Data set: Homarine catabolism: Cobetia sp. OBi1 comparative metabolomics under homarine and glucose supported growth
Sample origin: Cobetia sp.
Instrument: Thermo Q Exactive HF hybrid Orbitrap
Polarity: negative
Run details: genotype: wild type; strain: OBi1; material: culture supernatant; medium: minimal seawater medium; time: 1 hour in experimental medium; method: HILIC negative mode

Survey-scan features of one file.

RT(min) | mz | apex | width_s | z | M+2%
17.68 | 61.017 | 1.2e5 | 16 | - | -
17.68 | 159.011 | 8.9e4 | 38 | - | -
17.68 | 206.163 | 7.2e4 | 36 | - | -
17.70 | 155.036 | 5.7e4 | 8 | - | -
17.72 | 112.998 | 1.5e5 | 42 | - | -
17.72 | 111.937 | 6.3e4 | 20 | - | -
17.72 | 154.959 | 5.3e4 | 8 | - | -
17.73 | 143.071 | 6.0e4 | 17 | - | -
17.75 | 121.051 | 4.7e5 | 7 | - | -
17.75 | 121.040 | 2.5e5 | 7 | - | -
17.75 | 161.083 | 1.1e5 | 72 | - | -
17.75 | 201.078 | 1.1e5 | 4 | - | -
17.75 | 191.057 | 9.3e4 | 12 | - | -
17.75 | 225.090 | 8.7e4 | 20 | - | -
17.75 | 119.061 | 7.2e4 | 8 | - | -
17.75 | 138.940 | 6.9e4 | 12 | - | -
17.76 | 249.970 | 5.5e4 | 8 | - | -
17.76 | 159.030 | 5.5e4 | 8 | - | -
17.76 | 299.067 | 5.4e4 | 7 | - | -
17.78 | 75.993 | 5.1e4 | 8 | - | -
17.79 | 61.027 | 9.7e4 | 43 | - | -
17.79 | 328.879 | 8.7e4 | 42 | - | -
17.81 | 136.948 | 8.4e4 | 27 | - | -
17.81 | 254.920 | 7.3e4 | 19 | - | -
17.81 | 103.039 | 6.1e4 | 13 | - | -
17.81 | 68.024 | 5.8e4 | 10 | - | -
17.83 | 179.057 | 8.7e4 | 11 | - | -
17.83 | 76.990 | 8.4e4 | 44 | - | -
17.83 | 94.004 | 8.0e4 | 10 | - | -
17.84 | 129.091 | 1.4e5 | 200 | - | -
17.86 | 84.019 | 9.5e4 | 13 | - | -
17.86 | 112.985 | 7.6e4 | 22 | - | -
17.86 | 117.928 | 7.4e4 | 44 | - | -
17.87 | 82.029 | 4.5e5 | 16 | - | -
17.87 | 122.035 | 4.0e5 | 14 | - | -
17.87 | 171.067 | 3.7e5 | 13 | - | -
17.87 | 107.024 | 2.6e5 | 9 | - | -
17.87 | 65.997 | 2.6e5 | 12 | - | -
17.87 | 124.051 | 2.2e5 | 10 | - | -
17.87 | 139.051 | 1.1e5 | 11 | - | -
17.87 | 76.987 | 9.5e4 | 13 | - | -
17.87 | 115.014 | 5.4e4 | 15 | - | -
17.89 | 157.051 | 3.1e5 | 22 | - | -
17.89 | 109.941 | 2.0e5 | 58 | - | -
17.89 | 177.078 | 2.0e5 | 22 | - | -
17.89 | 201.078 | 1.1e5 | 11 | - | -
17.89 | 133.059 | 1.1e5 | 18 | - | -
17.89 | 111.937 | 9.7e4 | 25 | - | -
17.89 | 164.082 | 9.0e4 | 7 | - | -
17.89 | 115.003 | 7.2e4 | 47 | - | -
17.89 | 244.906 | 6.1e4 | 10 | - | -
17.92 | 284.268 | 9.0e4 | 12 | - | -
17.92 | 215.068 | 6.4e4 | 8 | - | -
17.94 | 293.177 | 7.1e4 | 29 | - | -
17.95 | 256.891 | 7.3e4 | 25 | - | -
17.95 | 61.017 | 7.1e4 | 24 | - | -
17.95 | 320.896 | 6.8e4 | 10 | - | -
17.98 | 230.105 | 5.4e4 | 9 | - | -
18.00 | 166.062 | 1.3e5 | 25 | - | -
18.01 | 124.051 | 2.2e5 | 9 | - | -
18.01 | 99.008 | 5.6e4 | 9 | - | -
18.03 | 406.903 | 9.5e4 | 22 | - | -
18.05 | 173.957 | 7.3e4 | 22 | - | -
18.05 | 93.018 | 5.2e4 | 11 | - | -
18.09 | 214.081 | 4.1e5 | 19 | - | -
18.09 | 122.035 | 3.3e5 | 7 | - | -
18.09 | 158.047 | 1.0e5 | 5 | - | -
18.09 | 119.061 | 7.7e4 | 16 | - | -
18.09 | 214.934 | 5.6e4 | 9 | - | -
18.11 | 61.001 | 3.6e5 | 57 | - | -
18.11 | 224.930 | 8.9e4 | 24 | - | -
18.11 | 71.013 | 8.7e4 | 66 | - | -
18.11 | 123.019 | 8.4e4 | 28 | - | -
18.11 | 139.051 | 7.2e4 | 5 | - | -
18.11 | 174.067 | 7.2e4 | 6 | - | -
18.14 | 90.009 | 2.9e5 | 6 | - | -
18.14 | 135.056 | 1.3e5 | 7 | - | -
18.14 | 191.057 | 1.2e5 | 5 | - | -
18.14 | 201.078 | 1.2e5 | 5 | - | -
18.14 | 178.062 | 1.0e5 | 6 | - | -
18.14 | 184.063 | 1.0e5 | 23 | - | -
18.14 | 108.039 | 9.2e4 | 5 | - | -
18.14 | 228.089 | 8.0e4 | 5 | - | -
18.14 | 205.073 | 7.3e4 | 22 | - | -
18.17 | 165.019 | 9.6e4 | 29 | - | -
18.17 | 172.976 | 5.8e4 | 11 | - | -
18.17 | 113.023 | 5.3e4 | 13 | - | -
18.19 | 132.983 | 8.1e4 | 10 | - | -
18.22 | 239.088 | 5.5e4 | 5 | - | -
18.23 | 228.050 | 7.1e4 | 19 | - | -
18.25 | 284.268 | 1.0e5 | 11 | - | -
18.25 | 185.083 | 7.5e4 | 22 | - | -
18.27 | 143.107 | 1.8e5 | 110 | - | -
18.27 | 328.880 | 9.0e4 | 29 | - | -
18.27 | 215.083 | 5.9e4 | 10 | - | -
18.28 | 163.062 | 5.0e5 | 12 | - | -
18.28 | 134.035 | 4.4e5 | 17 | - | -
18.28 | 95.024 | 3.9e5 | 11 | - | -
18.28 | 159.067 | 3.4e5 | 15 | - | -
18.28 | 175.062 | 3.3e5 | 13 | - | -
